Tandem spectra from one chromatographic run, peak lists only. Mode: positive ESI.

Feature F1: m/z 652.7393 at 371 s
85.1024 22
87.0424 18
89.0593 64
117.0902 29
121.0636 27
133.0839 100
165.0933 34
177.1105 59
188.1061 26
209.1160 17
210.1149 33
232.1346 20
247.2039 51
287.1452 17
289.1868 30
291.2256 38
298.1687 19
309.1858 20
407.2003 25
496.2690 18
645.0629 21
645.4094 30
645.7388 21
646.0867 18
646.7362 17
650.7595 25
651.0866 39
652.7334 88

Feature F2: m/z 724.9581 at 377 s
87.0428 5
89.0592 16
117.0876 2
121.0640 3
131.0697 4
133.0853 23
134.0875 4
146.0931 3
175.0966 3
177.1120 14
199.1237 3
219.1243 3
221.1397 5
247.2025 7
254.1447 3
265.1627 4
291.2300 13
335.2564 3
407.2029 3
713.9686 7
714.4706 8
716.4564 7
716.9416 4
717.4366 3
722.4796 34
722.9844 21
723.3932 4
724.9586 100

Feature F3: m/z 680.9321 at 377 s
87.0427 6
89.0589 38
121.0662 11
124.0800 12
133.0850 38
147.0783 6
165.0934 8
177.1114 25
178.1150 8
221.1406 21
232.1314 7
247.2066 21
254.1447 5
265.1656 11
291.2333 12
335.2599 6
407.2016 7
451.2314 8
495.2649 5
669.9402 10
670.4400 8
672.4218 9
672.9221 9
673.4247 6
677.4054 7
678.4583 20
678.9562 26
680.9366 100

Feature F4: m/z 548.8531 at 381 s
85.0996 22
87.0421 22
89.0571 49
121.0642 34
127.1464 39
133.0858 100
135.0854 24
135.1219 25
149.1342 26
155.0994 42
177.1131 58
221.1397 26
231.2100 20
265.1552 23
271.1522 25
291.2266 25
335.2577 23
399.2553 21
411.2818 26
433.2488 18
471.2877 33
472.2969 21
477.2663 39
491.2984 52
530.3751 20
540.3372 48
540.8479 50
548.8542 74

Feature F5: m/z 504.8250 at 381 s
87.0427 100
89.0589 93
102.0689 22
105.0486 29
121.0667 70
127.1460 20
128.1510 33
133.0855 77
177.1156 52
210.1195 62
230.1134 26
247.2101 46
253.1444 28
267.1884 23
311.2245 33
311.6985 36
390.2187 26
433.7488 26
451.2814 33
461.1611 29
463.2554 21
496.3172 32
496.8141 48
497.3176 23
502.3318 25
503.2840 26
504.8188 62

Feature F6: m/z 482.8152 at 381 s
85.0994 26
89.0588 90
104.1079 29
121.0621 68
127.1434 22
133.0869 72
155.0965 27
165.0899 26
175.1034 23
177.1142 56
188.1006 58
193.1165 25
199.1232 24
207.1189 21
221.1351 25
227.2070 65
228.2085 44
247.2065 44
254.1499 23
284.1933 21
341.2361 21
411.2256 30
437.2590 33
451.2165 26
472.3392 27
474.2960 32
481.2664 100
481.3110 32

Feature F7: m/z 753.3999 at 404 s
100.0948 3
117.0763 4
133.1029 4
144.0712 3
171.1145 3
173.1341 4
222.2314 3
299.2597 3
367.3044 3
451.3277 3
453.3137 6
472.7669 4
511.3464 3
513.3309 6
514.3201 9
573.3351 13
574.3454 5
575.3610 4
631.3738 4
633.3626 12
693.3815 13
694.4020 6
749.4100 4
750.3972 3
750.4708 3
751.4294 19
751.5151 13
753.4029 100

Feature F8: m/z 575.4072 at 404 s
89.0582 11
131.0833 9
209.1181 9
210.1108 19
259.2438 27
265.2193 9
283.1714 15
301.2230 12
303.1895 9
319.2597 14
333.2872 10
379.2876 14
399.2900 12
427.2392 9
435.2211 14
439.3035 28
440.3025 13
483.2468 11
485.3011 10
493.8140 9
497.3521 9
500.3314 19
519.3159 17
537.4317 10
542.2379 9
572.2922 9
573.3607 13
575.4080 100

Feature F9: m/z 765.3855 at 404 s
127.1498 30
133.0876 100
147.1036 26
186.0854 38
195.1234 30
242.2623 27
321.2394 36
325.2725 43
360.2766 44
387.2466 46
419.1978 36
462.2405 34
465.3091 50
467.2632 59
469.3128 42
503.8324 47
525.2927 28
586.3536 31
589.3574 28
619.4476 34
645.3511 61
661.3796 29
705.3763 79
729.2551 28
741.3405 29
758.7657 32
761.5192 69
763.4995 60

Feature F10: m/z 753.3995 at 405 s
93.0716 3
121.1002 4
155.1032 3
175.1525 3
254.1548 3
281.1185 3
451.3161 5
453.2992 3
511.3280 3
513.3267 10
539.3171 3
571.3527 3
573.3420 8
574.3429 4
590.4333 3
633.3624 7
634.3649 3
691.3842 5
692.4108 3
693.3893 18
694.3961 9
695.3847 6
749.4039 5
750.3996 3
750.5088 3
751.4201 36
751.5141 13
753.4015 100

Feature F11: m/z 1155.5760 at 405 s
169.1027 15
174.1127 13
182.9471 14
199.1301 11
227.1384 14
268.1469 14
278.1859 14
331.8678 15
338.2913 12
496.8967 11
538.7104 13
671.3573 14
684.9389 12
736.4064 15
793.4344 12
795.4040 14
796.4334 14
969.3577 14
974.1369 12
1035.4625 12
1035.5284 14
1036.5095 26
1055.0508 12
1067.0256 12
1093.5492 27
1095.5411 32
1096.5353 26
1153.5669 100

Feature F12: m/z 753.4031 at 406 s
133.0993 4
161.1295 4
177.1093 4
215.1677 3
271.1880 3
309.2693 3
445.9264 3
454.2996 6
513.3241 8
571.3749 5
573.3371 9
582.0089 3
631.3900 4
633.3595 9
634.3608 3
668.7498 3
691.4030 4
693.3754 18
694.3695 4
716.5163 3
749.4023 3
750.4352 5
750.4918 10
751.0449 3
751.4195 26
751.5207 22
751.8339 4
753.4021 100

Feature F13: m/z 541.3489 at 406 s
85.0987 13
99.1141 8
117.0911 10
125.1347 9
134.0908 8
144.0726 8
162.0989 10
166.0911 8
177.1113 24
183.2097 11
188.1084 9
203.1274 8
225.1301 8
227.2350 8
254.1441 8
262.1131 8
367.2579 11
403.2341 9
407.1349 8
415.7255 8
480.3223 8
523.4129 9
523.4348 10
530.3542 8
530.8348 8
538.3294 8
539.3715 16
541.3493 100

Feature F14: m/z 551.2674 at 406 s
133.0858 16
144.0743 8
163.1484 9
177.1092 24
219.1283 8
231.2096 20
235.2063 9
236.2062 8
242.2820 10
255.1937 9
255.2328 8
290.1853 10
407.2119 10
408.2190 8
431.2659 9
461.2695 17
471.4596 9
491.2741 9
493.2411 11
493.3130 13
523.2554 10
523.2955 10
525.2905 14
527.7833 12
533.3959 11
549.3125 14
549.3391 16
551.2632 100

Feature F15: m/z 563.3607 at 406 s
89.0599 28
143.0835 11
155.0882 11
168.1091 11
175.1523 11
177.1161 22
181.1598 10
183.1057 11
190.1739 11
249.1235 10
255.1613 13
267.1552 17
278.8540 13
282.2728 12
289.1670 16
320.6769 12
325.2655 16
363.2538 14
365.2595 10
424.3157 16
461.2575 10
521.5168 11
552.8629 13
560.8347 11
560.8823 16
561.3297 24
561.3800 24
563.3605 100

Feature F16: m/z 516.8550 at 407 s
89.0300 13
89.0586 100
93.0708 15
99.1220 13
115.0819 16
123.0830 15
133.0852 74
141.0919 16
177.1159 19
199.1340 16
210.0860 12
210.1153 26
221.1534 14
229.1327 16
232.1309 20
253.8336 14
262.1983 16
289.1699 15
315.2912 22
345.2376 14
354.8697 12
363.1721 15
380.3225 20
406.7579 21
417.2441 16
482.2642 22
508.3415 33
516.8579 16

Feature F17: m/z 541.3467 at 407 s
89.0602 17
89.1038 9
113.1323 9
124.0717 10
133.0861 23
142.0918 9
159.1176 10
188.1014 17
191.1386 8
199.0925 8
210.1122 19
232.1215 9
233.1862 9
316.0149 9
320.1761 17
384.2396 8
399.2780 14
464.4025 9
467.3996 9
491.9214 10
495.3578 9
497.2831 21
525.2903 9
530.3559 28
530.8534 13
538.3937 10
539.3610 10
541.3505 100

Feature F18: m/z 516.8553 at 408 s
81.0563 34
89.0602 100
89.9672 39
117.0926 31
124.0798 32
133.0843 99
166.0894 41
175.1322 36
177.1150 92
179.0481 32
183.2075 61
188.1015 34
210.1207 36
221.1290 41
232.1329 58
252.1824 44
254.1447 35
271.2797 44
287.1814 38
386.7982 32
417.7401 35
464.3369 35
477.9051 33
506.3559 41
508.3496 61
508.8537 65
515.3315 64
516.8586 40

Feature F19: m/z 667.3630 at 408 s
95.0923 6
135.1132 8
147.1156 8
159.1147 10
173.1309 9
188.1120 4
285.2599 10
286.2252 6
325.2765 6
331.1886 4
367.2592 4
427.2828 7
432.7311 5
487.2834 8
488.2918 5
523.4761 5
545.3408 6
547.3254 26
548.3250 12
605.3657 8
606.3804 5
607.3329 23
608.3535 12
664.3762 6
664.4730 19
665.0929 6
665.3831 32
667.3666 100

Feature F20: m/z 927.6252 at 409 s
89.0589 9
123.1186 6
133.0880 8
159.1192 4
171.1154 5
177.1126 5
271.2632 4
505.3271 5
510.5521 4
535.5467 4
565.3586 6
685.3958 10
686.3987 6
744.4180 4
746.4238 10
805.4460 14
863.4722 4
864.5282 4
865.4614 17
866.4602 6
867.4753 7
898.2627 4
923.5262 19
923.6661 18
924.5147 27
924.6573 5
925.4868 82
927.6266 100

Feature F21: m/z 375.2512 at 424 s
83.0802 4
85.1034 4
89.0589 18
97.1027 4
109.0993 3
126.0280 5
127.0782 3
135.0999 3
166.0731 7
183.1723 4
195.0972 5
195.1266 9
207.1442 3
227.1416 3
227.2046 6
227.2368 5
243.2037 3
278.1639 4
285.2936 3
297.2523 3
325.2823 4
333.2613 4
355.3350 4
357.1006 3
373.2577 4
373.3145 7
373.3455 3
375.2490 100

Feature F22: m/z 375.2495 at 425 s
133.0882 11
177.1186 11
195.1230 13
255.2264 6
266.3183 7
285.1816 7
287.0143 7
330.2806 8
356.3409 5
375.2526 100

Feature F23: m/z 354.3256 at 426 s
75.0251 13
77.0033 54
78.0037 14
83.0909 18
85.0479 12
95.0483 13
95.0857 15
101.8774 12
105.0680 13
107.0541 13
111.0622 12
113.0583 32
117.0724 30
127.0887 15
147.0898 21
158.1056 13
167.1141 21
275.2375 53
293.2422 43
294.2535 24
307.1394 14
311.9485 13
313.2940 47
331.2277 11
331.2996 100
332.3044 56
352.2648 21
354.3208 79

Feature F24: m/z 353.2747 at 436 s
75.0265 13
77.0043 11
79.0444 6
117.0749 13
131.0910 6
167.1765 6
230.1450 6
241.0987 8
246.2335 6
263.0588 7
278.2559 7
293.2417 6
304.1633 8
307.2597 5
310.3060 11
313.2876 29
315.2964 6
317.8551 8
324.2784 6
331.2564 8
331.3028 100
332.3034 12
338.2060 6
338.3210 5
349.3190 13

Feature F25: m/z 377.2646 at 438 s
107.0867 12
119.0704 10
121.1021 16
125.0206 7
133.1037 9
136.0714 8
151.1223 6
165.0647 7
175.1164 9
179.1421 8
255.2297 7
301.2483 8
310.8445 7
375.2524 8
377.2691 100

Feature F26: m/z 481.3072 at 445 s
87.0426 7
89.0586 7
90.8639 7
109.0986 7
124.1295 10
133.0840 15
182.0766 6
195.1185 10
206.1169 7
244.1394 6
266.2219 8
281.1683 6
281.8666 6
283.1474 10
283.2639 80
333.1598 6
345.1519 7
348.2702 9
373.2008 9
373.7122 7
413.2865 7
419.8383 7
442.3103 7
463.2103 8
478.2339 7
479.3246 13
479.3923 13
481.3063 100

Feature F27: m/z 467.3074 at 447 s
80.0556 8
85.1044 10
89.0605 15
102.0676 7
111.0701 6
124.0826 11
129.0738 7
133.0869 24
134.0872 7
144.0781 13
155.0985 16
166.1001 11
170.1939 6
177.1096 15
187.1524 7
205.0918 6
212.2434 8
222.1253 6
233.8498 7
254.1470 14
283.2614 7
299.0750 7
351.2060 7
409.1917 6
450.3770 6
456.8301 6
457.3219 6
467.3086 100

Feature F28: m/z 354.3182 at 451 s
87.0407 7
93.0359 10
95.0168 16
95.0839 7
109.0984 7
113.0562 5
117.0695 5
121.0667 7
127.0937 7
131.0873 18
145.1052 7
163.1152 5
201.1567 6
217.2019 7
261.2375 5
275.2336 5
277.2551 17
295.2711 24
296.2707 7
304.2683 5
311.2805 7
313.2934 10
314.2956 5
331.3052 100
331.6694 6
332.3062 17
349.3120 10
352.2952 6

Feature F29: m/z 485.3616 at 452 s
125.0555 4
157.1198 4
161.1332 6
172.1152 6
181.1625 5
191.1407 10
194.1160 8
196.1242 7
206.1171 4
239.1076 4
336.3265 6
337.3312 7
369.3448 6
389.2492 4
401.0022 4
412.8962 4
482.4010 100
483.2940 4
483.3499 4
483.4023 28
483.4572 4
483.7967 6

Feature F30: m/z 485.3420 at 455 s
81.0633 4
88.0419 5
102.0508 11
125.1297 5
173.0798 4
178.9747 5
194.1130 4
206.1101 6
219.1957 4
220.1274 3
222.1523 4
253.1345 5
336.3203 3
352.2280 3
428.3451 3
465.2938 4
482.4007 54
483.4028 43
485.3439 100

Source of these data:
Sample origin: Homo sapiens
Instrument: maXis
Study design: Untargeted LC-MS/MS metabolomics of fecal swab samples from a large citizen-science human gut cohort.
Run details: extract: 90% ethanol, resuspended in 50% methanol; material: feces; clinical group: healthy
Study: AmericanGut3K dataset
